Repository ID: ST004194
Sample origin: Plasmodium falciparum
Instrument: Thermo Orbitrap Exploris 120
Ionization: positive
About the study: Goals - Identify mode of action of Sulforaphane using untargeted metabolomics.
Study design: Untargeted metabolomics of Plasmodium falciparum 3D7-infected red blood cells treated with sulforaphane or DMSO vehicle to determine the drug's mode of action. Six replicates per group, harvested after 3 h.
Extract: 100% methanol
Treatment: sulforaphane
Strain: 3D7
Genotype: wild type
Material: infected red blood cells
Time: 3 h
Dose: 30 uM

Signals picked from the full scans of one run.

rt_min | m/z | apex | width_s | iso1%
10.04 | 118.086 | 2.9e6 | 28 | -
10.09 | 90.091 | 3.7e6 | 73 | -
10.10 | 234.077 | 2.8e6 | 58 | -
10.13 | 118.123 | 5.6e6 | 8 | -
10.15 | 182.081 | 2.0e7 | 15 | 11
10.19 | 118.123 | 5.2e6 | 3 | -
10.21 | 461.272 | 4.9e6 | 14 | 20
10.24 | 166.053 | 3.3e6 | 15 | -
10.25 | 441.201 | 3.1e6 | 10 | 15
10.27 | 230.114 | 1.4e7 | 14 | 9
10.27 | 123.055 | 3.7e6 | 5 | -
10.27 | 75.502 | 3.4e6 | 10 | -
10.29 | 73.791 | 3.8e6 | 5 | -
10.29 | 184.073 | 2.8e6 | 5 | -
10.32 | 559.158 | 3.4e6 | 15 | 18
10.35 | 348.070 | 8.8e6 | 14 | 12
10.38 | 184.073 | 4.0e6 | 5 | -
10.38 | 75.502 | 3.4e6 | 6 | -
10.39 | 664.117 | 1.2e8 | 16 | 25
10.39 | 332.562 | 2.6e7 | 16 | 24
10.39 | 239.139 | 6.0e6 | 13 | 12
10.39 | 73.791 | 5.9e6 | 13 | -
10.39 | 436.746 | 4.3e6 | 16 | 41
10.41 | 212.095 | 1.8e8 | 42 | -
10.41 | 198.124 | 7.7e6 | 15 | 10
10.41 | 542.069 | 4.3e6 | 16 | 17
10.44 | 118.123 | 3.8e6 | 5 | -
10.45 | 214.091 | 6.8e6 | 46 | -
10.45 | 184.073 | 4.5e6 | 15 | 8
10.47 | 123.055 | 1.1e7 | 14 | 6
10.48 | 75.502 | 3.1e6 | 9 | -
10.53 | 490.251 | 3.2e6 | 14 | 27
10.54 | 118.123 | 4.1e6 | 5 | -
10.57 | 375.224 | 3.0e6 | 14 | 17
10.59 | 473.120 | 1.9e7 | 13 | 14
10.59 | 75.502 | 3.1e6 | 5 | -
10.61 | 118.123 | 3.5e6 | 6 | -
10.67 | 665.101 | 3.7e6 | 13 | 25
10.68 | 258.110 | 1.4e8 | 14 | 8
10.68 | 118.123 | 2.8e6 | 21 | -
10.71 | 280.092 | 3.3e6 | 10 | 10
10.73 | 340.761 | 4.0e7 | 113 | 22
10.73 | 234.077 | 3.8e6 | 22 | -
10.77 | 90.091 | 4.0e6 | 35 | 5
10.79 | 118.086 | 2.8e6 | 52 | 4
10.80 | 205.068 | 5.0e6 | 9 | 7
10.82 | 104.071 | 3.1e6 | 56 | -
10.85 | 251.070 | 8.3e6 | 12 | -
10.86 | 330.073 | 3.8e6 | 13 | 11
10.88 | 308.091 | 1.1e8 | 12 | 10
10.88 | 519.179 | 6.1e6 | 12 | 18
10.88 | 430.230 | 3.5e6 | 11 | 21
10.88 | 616.177 | 3.1e6 | 25 | -
10.89 | 615.175 | 4.5e6 | 9 | -
10.91 | 404.214 | 8.5e6 | 9 | 17
10.91 | 215.618 | 5.6e6 | 12 | 20
10.96 | 132.066 | 2.5e7 | 8 | 6
10.96 | 132.077 | 1.7e7 | 3 | -
10.99 | 491.157 | 6.0e6 | 6 | 16
11.02 | 184.066 | 5.6e6 | 15 | -
11.03 | 498.402 | 4.1e6 | 48 | 26
11.05 | 75.502 | 3.3e6 | 25 | -
11.06 | 186.078 | 8.5e6 | 4 | 9
11.08 | 184.065 | 3.0e6 | 14 | -
11.11 | 184.068 | 1.0e7 | 13 | -
11.11 | 133.074 | 3.4e6 | 15 | -
11.12 | 132.077 | 2.9e8 | 5 | 4
11.12 | 550.205 | 9.8e6 | 12 | 17
11.12 | 120.065 | 5.0e6 | 16 | -
11.15 | 249.108 | 7.8e6 | 13 | 11
11.17 | 202.078 | 7.2e6 | 24 | 14
11.18 | 184.073 | 1.6e9 | 15 | 5
11.18 | 367.139 | 2.4e8 | 16 | 11
11.18 | 315.143 | 3.1e7 | 13 | 9
11.18 | 148.060 | 2.0e7 | 4 | -
11.18 | 185.071 | 5.2e6 | 22 | -
11.18 | 86.096 | 4.4e6 | 15 | -
11.21 | 132.077 | 2.7e8 | 7 | -
11.21 | 156.077 | 4.7e6 | 5 | -
11.23 | 90.055 | 4.4e6 | 12 | -
11.24 | 395.161 | 1.7e7 | 11 | 14
11.24 | 427.106 | 6.3e6 | 18 | 11
11.24 | 343.165 | 6.0e6 | 9 | 16
11.26 | 184.073 | 1.3e9 | 8 | -
11.26 | 133.080 | 6.9e6 | 5 | -
11.26 | 471.159 | 5.4e6 | 11 | 15
11.30 | 148.060 | 6.7e7 | 11 | 5
11.30 | 184.069 | 9.4e6 | 11 | -
11.30 | 214.084 | 8.7e6 | 11 | 6
11.32 | 212.095 | 6.9e7 | 7 | -
11.32 | 262.051 | 3.4e7 | 12 | 4
11.32 | 230.096 | 1.2e7 | 4 | -
11.32 | 453.149 | 3.5e6 | 9 | 16
11.32 | 102.055 | 3.4e6 | 13 | -
11.33 | 156.077 | 1.5e7 | 28 | 7
11.33 | 428.037 | 2.9e6 | 13 | -
11.35 | 130.050 | 3.6e7 | 6 | 8
11.35 | 489.115 | 1.2e7 | 12 | 14
11.35 | 244.166 | 3.8e6 | 16 | -
11.38 | 130.050 | 7.0e7 | 4 | 4
11.39 | 230.096 | 2.1e7 | 5 | -
11.39 | 336.048 | 5.3e6 | 13 | 17
11.44 | 130.050 | 9.0e7 | 11 | 6
11.44 | 84.044 | 1.8e7 | 14 | 4
11.46 | 147.076 | 3.0e8 | 14 | 0
11.46 | 148.080 | 1.7e7 | 13 | 2
11.46 | 101.071 | 3.6e6 | 13 | -
11.46 | 434.162 | 3.5e6 | 15 | -
11.49 | 358.164 | 3.5e6 | 15 | 13
11.50 | 428.179 | 3.6e6 | 13 | 17
11.52 | 75.502 | 3.2e6 | 18 | -
11.53 | 245.113 | 4.0e7 | 13 | 10
11.53 | 288.093 | 3.9e7 | 36 | -
11.53 | 134.045 | 5.0e6 | 6 | -
11.55 | 456.201 | 4.1e6 | 13 | 21
11.56 | 104.071 | 3.0e6 | 5 | -
11.61 | 212.095 | 7.4e7 | 47 | 8
11.61 | 134.045 | 5.6e6 | 6 | 4
11.61 | 289.097 | 2.8e6 | 35 | -
11.62 | 290.089 | 2.7e6 | 36 | -
11.65 | 485.199 | 8.3e6 | 13 | 19
11.65 | 214.091 | 3.3e6 | 55 | -
11.68 | 104.071 | 9.5e6 | 11 | 5
11.70 | 133.061 | 1.2e7 | 12 | 5
11.71 | 518.184 | 3.2e6 | 12 | 22
11.74 | 231.098 | 9.4e7 | 13 | 10
11.74 | 442.186 | 9.5e6 | 14 | 16
11.76 | 156.077 | 1.1e7 | 20 | -
11.76 | 90.091 | 4.4e6 | 19 | -
11.85 | 498.402 | 3.4e6 | 31 | 29
11.88 | 142.026 | 2.8e6 | 13 | -
11.91 | 340.259 | 9.8e7 | 61 | 42
11.91 | 284.172 | 4.8e6 | 15 | 12
11.91 | 75.502 | 2.8e6 | 35 | -
12.00 | 399.145 | 2.7e7 | 11 | 15
12.00 | 234.077 | 8.2e6 | 12 | 8
12.00 | 310.075 | 2.7e6 | 8 | 7
12.02 | 251.629 | 4.2e6 | 13 | 5
12.06 | 176.103 | 6.0e6 | 11 | 7
12.06 | 90.091 | 5.1e6 | 18 | -
12.08 | 106.050 | 4.4e6 | 5 | -
12.11 | 341.263 | 8.5e6 | 60 | -
12.28 | 262.907 | 3.2e6 | 12 | -
12.32 | 156.077 | 3.5e6 | 5 | 6
12.34 | 234.077 | 6.3e6 | 11 | 8
12.38 | 701.494 | 2.7e7 | 90 | 40
12.47 | 90.091 | 3.6e6 | 21 | -
12.60 | 128.953 | 1.9e7 | 9 | -
12.67 | 128.953 | 2.5e7 | 3 | -
12.73 | 128.953 | 3.0e7 | 12 | -
12.73 | 168.946 | 9.1e6 | 13 | -
12.76 | 409.231 | 2.9e6 | 80 | -
12.82 | 128.953 | 3.5e7 | 17 | -
12.85 | 340.882 | 7.6e6 | 34 | -
12.85 | 318.900 | 3.4e6 | 34 | -
12.85 | 446.846 | 2.8e6 | 35 | -
12.88 | 168.946 | 1.1e7 | 26 | -
12.90 | 249.157 | 6.3e6 | 62 | 13
12.91 | 475.325 | 5.2e7 | 76 | 25
12.93 | 234.918 | 2.1e7 | 32 | 3
12.94 | 274.910 | 1.6e7 | 36 | -
12.94 | 380.875 | 4.1e6 | 35 | 4
12.98 | 242.642 | 6.9e6 | 16 | 26
13.10 | 128.954 | 2.6e7 | 4 | -
13.36 | 362.242 | 2.9e6 | 75 | -
13.45 | 351.251 | 2.6e7 | 90 | 37
13.48 | 128.953 | 4.7e6 | 11 | -
13.60 | 227.175 | 5.0e7 | 153 | -
13.60 | 90.091 | 5.6e6 | 38 | -
13.80 | 228.179 | 6.1e6 | 114 | -
13.80 | 470.370 | 4.7e6 | 125 | -
13.91 | 453.845 | 3.7e6 | 58 | -
13.92 | 679.512 | 5.7e7 | 101 | 41
13.92 | 387.249 | 1.9e7 | 256 | -
13.94 | 714.643 | 5.2e6 | 18 | -
13.94 | 498.402 | 4.1e6 | 38 | 28
13.94 | 714.894 | 3.4e6 | 19 | -
13.94 | 714.977 | 3.2e6 | 15 | -
13.98 | 714.560 | 4.2e6 | 17 | -
13.98 | 779.519 | 2.7e6 | 21 | -
14.00 | 373.233 | 1.1e7 | 51 | 21
14.00 | 714.726 | 4.7e6 | 21 | -
14.00 | 779.610 | 3.0e6 | 21 | -
14.01 | 206.152 | 7.5e6 | 16 | 23
14.03 | 212.095 | 2.4e7 | 57 | -
14.03 | 118.086 | 2.9e6 | 33 | -
14.04 | 455.350 | 3.9e6 | 116 | -
14.06 | 340.259 | 1.2e8 | 63 | 42
14.13 | 388.253 | 4.1e6 | 260 | -
14.30 | 131.118 | 2.1e7 | 6 | -
14.40 | 118.086 | 2.7e6 | 10 | -
14.41 | 131.118 | 2.1e7 | 8 | -
14.41 | 94.930 | 6.2e6 | 7 | -
14.41 | 359.238 | 4.7e6 | 38 | 7
14.46 | 491.300 | 2.0e7 | 31 | 25
14.46 | 717.468 | 1.8e7 | 33 | 41
14.46 | 425.205 | 3.0e6 | 28 | 22
14.52 | 176.875 | 9.0e6 | 17 | 1
14.52 | 94.930 | 7.9e6 | 11 | -
14.53 | 265.131 | 3.6e6 | 27 | -
